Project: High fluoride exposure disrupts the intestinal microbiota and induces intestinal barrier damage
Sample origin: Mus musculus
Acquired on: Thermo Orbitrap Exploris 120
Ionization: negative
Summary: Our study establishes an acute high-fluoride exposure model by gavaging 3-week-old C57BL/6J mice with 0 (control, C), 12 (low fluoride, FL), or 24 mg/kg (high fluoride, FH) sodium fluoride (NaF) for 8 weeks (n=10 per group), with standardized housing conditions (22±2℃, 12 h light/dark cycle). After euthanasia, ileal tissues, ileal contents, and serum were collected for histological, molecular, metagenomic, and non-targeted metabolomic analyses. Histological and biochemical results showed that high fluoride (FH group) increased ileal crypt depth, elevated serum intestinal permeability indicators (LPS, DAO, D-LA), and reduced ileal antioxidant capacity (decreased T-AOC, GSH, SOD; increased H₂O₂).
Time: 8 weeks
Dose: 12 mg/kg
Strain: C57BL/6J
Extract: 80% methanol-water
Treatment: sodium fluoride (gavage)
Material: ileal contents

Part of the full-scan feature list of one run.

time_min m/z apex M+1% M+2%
3.87 685.2984 8.5e5 79 -
3.87 371.2536 7.4e5 - -
3.87 513.2330 7.0e5 - -
3.87 443.1907 3.7e5 - -
3.87 333.6393 3.0e6 31 -
3.87 343.1386 1.4e6 19 -
3.87 646.3245 9.4e5 36 -
3.87 379.2115 8.0e5 - -
3.87 658.3250 5.8e5 - -
3.87 389.0899 5.5e5 - -
3.87 249.0795 4.6e5 - -
3.87 578.1223 4.4e5 - -
3.87 890.8497 4.2e5 - -
3.87 483.2590 3.9e5 - -
3.87 517.5987 3.7e5 - -
3.88 553.0744 3.1e6 35 36
3.88 286.6031 2.4e6 35 -
3.88 776.1500 2.1e6 75 -
3.88 881.1219 2.0e6 49 17
3.88 304.6135 1.3e6 - -
3.88 817.3193 8.6e5 84 -
3.88 353.0654 8.2e5 39 -
3.88 555.6688 8.0e5 49 -
3.88 838.9146 5.9e5 136 -
3.88 701.3680 4.9e5 - -
3.88 812.7053 4.6e5 130 -
3.88 337.0381 4.3e5 - -
3.88 580.0936 8.1e5 - -
3.88 241.1075 7.5e5 - -
3.88 585.0845 7.2e5 - -
3.88 617.0227 4.2e5 - -
3.88 591.2602 4.1e5 99 -
3.89 553.6530 3.1e6 52 -
3.89 373.1856 2.0e6 25 -
3.89 419.1912 1.6e6 - -
3.89 345.2274 1.3e6 20 -
3.89 399.1663 7.1e5 - -
3.89 740.2792 6.7e5 - -
3.89 573.2719 6.5e5 53 -
3.89 577.1183 1.2e6 - -
3.89 234.0562 9.0e5 - -
3.89 429.2121 9.0e5 - -
3.89 377.1956 7.3e5 23 -
3.89 283.0605 7.2e5 - -
3.89 668.2867 6.1e5 - -
3.89 515.2680 5.6e5 - -
3.90 303.6058 6.0e5 - -
3.90 383.1701 1.3e6 23 -
3.90 426.1692 5.8e5 - -
3.90 521.1191 3.7e5 - -
3.91 670.3115 1.7e6 66 -
3.91 698.3064 1.4e6 79 -
3.91 447.1286 1.0e6 - -
3.91 635.2664 8.5e5 35 -
3.91 347.2064 7.0e5 - -
3.91 361.2221 6.6e5 - -
3.91 317.0692 6.4e5 - -
3.91 452.2407 6.0e5 - -
3.91 348.1475 5.6e5 - -
3.91 815.2015 4.7e5 - -
3.91 721.3090 4.4e5 62 -
3.91 451.2549 4.0e5 - -
3.91 236.0718 3.9e5 - -
3.91 469.2656 2.2e6 26 -
3.91 439.1601 1.5e6 24 -
3.91 647.3089 9.8e5 82 -
3.91 477.1026 7.8e5 27 -
3.91 239.1283 6.8e5 - -
3.91 383.2062 5.1e5 - -
3.91 677.3537 5.1e5 50 -
3.91 977.4424 4.9e5 - -
3.91 425.1815 4.7e5 - -
3.91 443.6525 4.2e5 - -
3.91 374.1632 3.6e5 - -
3.92 494.2880 9.8e5 - -
3.92 492.2412 5.0e5 - -
3.92 291.0900 1.3e6 - -
3.92 466.2914 1.2e6 31 -
3.92 542.2729 4.7e5 - -
3.92 360.0921 4.6e5 - -
3.92 334.6411 4.2e5 - -
3.92 401.2648 3.6e5 - -
3.93 295.5988 2.8e6 - -
3.93 375.1648 2.7e6 - -
3.93 162.8387 1.0e6 - -
3.93 160.8416 9.9e5 - -
3.93 645.2875 8.2e5 - -
3.93 429.0818 7.6e5 - -
3.93 690.3091 3.9e5 - -
3.93 481.2201 3.1e6 22 -
3.93 544.2931 1.5e6 - -
3.93 197.8074 1.4e6 - -
3.93 381.2274 9.1e5 - -
3.93 195.8103 7.4e5 - -
3.93 245.1386 5.9e5 - -
3.93 208.4953 4.1e5 - -
3.94 393.1938 2.6e6 - -
3.94 467.2128 1.7e6 - -
3.94 508.2355 1.4e6 - -
3.95 848.2975 2.4e6 - -
